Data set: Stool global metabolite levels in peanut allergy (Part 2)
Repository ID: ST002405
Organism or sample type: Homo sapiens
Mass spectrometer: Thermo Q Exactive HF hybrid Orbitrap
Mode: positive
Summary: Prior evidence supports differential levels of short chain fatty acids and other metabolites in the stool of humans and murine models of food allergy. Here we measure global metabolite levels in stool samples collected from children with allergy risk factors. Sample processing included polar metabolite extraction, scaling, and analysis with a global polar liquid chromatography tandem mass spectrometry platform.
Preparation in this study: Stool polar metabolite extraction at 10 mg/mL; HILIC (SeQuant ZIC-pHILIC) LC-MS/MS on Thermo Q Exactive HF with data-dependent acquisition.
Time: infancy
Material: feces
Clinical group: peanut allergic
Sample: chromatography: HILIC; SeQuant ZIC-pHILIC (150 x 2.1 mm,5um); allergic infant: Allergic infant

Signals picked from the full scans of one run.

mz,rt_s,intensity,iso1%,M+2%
117.0551,428,8.7e4,-,-
295.0676,429,1.3e5,-,-
198.0754,429,1.0e5,-,-
224.1290,429,9.0e4,-,-
217.0693,430,3.7e5,-,-
127.0395,430,2.1e5,-,-
179.0817,430,1.3e5,-,-
126.0554,430,1.2e5,-,-
458.1635,430,1.1e5,-,-
151.0427,430,1.1e5,-,-
107.0497,430,1.1e5,-,-
227.1384,430,8.7e4,-,-
138.0431,432,3.7e5,-,-
154.0727,432,3.1e5,-,-
130.0865,432,2.3e5,-,-
222.0765,432,1.7e5,-,-
224.1129,432,1.6e5,-,-
280.1376,432,1.3e5,-,-
185.1112,432,9.2e4,-,-
97.0653,432,8.8e4,-,-
175.1082,433,4.6e5,-,-
315.0696,433,3.9e5,-,-
315.0668,433,3.0e5,-,-
163.1332,433,2.4e5,-,-
362.1785,433,2.1e5,-,-
101.0603,433,1.9e5,-,-
152.1284,433,1.8e5,-,-
200.1287,433,1.3e5,-,-
186.0765,433,1.2e5,-,-
112.0761,433,1.1e5,-,-
189.0193,433,9.4e4,-,-
354.1375,433,9.3e4,-,-
177.0953,435,3.9e5,10,-
137.0173,435,2.4e5,-,-
148.0610,435,2.1e5,-,-
132.0661,435,1.6e5,-,-
362.1824,435,1.6e5,-,-
355.1241,435,1.5e5,-,-
275.0771,436,2.7e5,17,-
213.0992,436,2.6e5,-,-
355.1202,436,1.4e5,-,-
393.1887,436,1.0e5,-,-
130.0868,437,1.9e5,-,-
127.0620,437,1.8e5,-,-
242.1220,437,1.2e5,-,-
191.1029,437,1.1e5,-,-
271.0773,437,1.0e5,-,-
164.0672,437,9.4e4,-,-
230.1028,439,5.4e5,9,-
161.0812,439,4.7e5,-,-
208.1181,439,4.3e5,9,-
218.1028,439,4.2e5,-,-
239.0527,439,3.6e5,-,-
275.0745,439,2.5e5,18,-
69.0343,439,2.5e5,-,-
151.0969,439,2.0e5,-,-
168.0407,439,1.8e5,-,-
230.1592,439,1.6e5,-,-
224.1141,439,1.4e5,-,-
169.0332,439,1.4e5,-,-
101.0604,439,1.3e5,-,-
253.1192,439,1.0e5,-,-
230.1014,440,5.6e5,9,-
164.0921,440,5.3e5,-,-
239.0507,440,3.5e5,-,-
245.1142,440,2.4e5,-,-
214.0911,440,1.8e5,-,-
83.0498,440,1.7e5,-,-
188.1283,440,1.6e5,-,-
194.1033,440,1.5e5,-,-
242.1246,440,1.3e5,-,-
87.0445,440,9.6e4,-,-
212.1134,442,2.5e5,-,-
197.1515,442,1.9e5,-,-
219.1419,442,1.7e5,-,-
85.0289,442,1.5e5,-,-
87.0448,442,1.1e5,-,-
259.1302,442,1.0e5,-,-
157.0612,442,9.0e4,-,-
102.0919,443,5.4e5,-,-
415.1765,443,5.3e5,14,-
102.0555,443,5.3e5,-,-
415.1799,443,4.8e5,16,-
266.1243,443,4.7e5,-,-
81.0341,443,3.5e5,-,-
246.1456,443,3.3e5,12,-
139.0758,443,2.6e5,-,-
277.1055,443,2.4e5,-,-
168.0656,443,1.9e5,-,-
156.0660,443,1.7e5,-,-
157.0864,443,1.7e5,-,-
148.0634,443,1.6e5,-,-
175.0967,443,1.4e5,-,-
97.0655,443,1.4e5,-,-
268.1391,443,1.2e5,-,-
120.0661,443,1.1e5,-,-
192.1236,443,1.1e5,-,-
189.0200,443,1.1e5,-,-
229.1023,443,9.1e4,-,-
133.0865,443,9.0e4,-,-
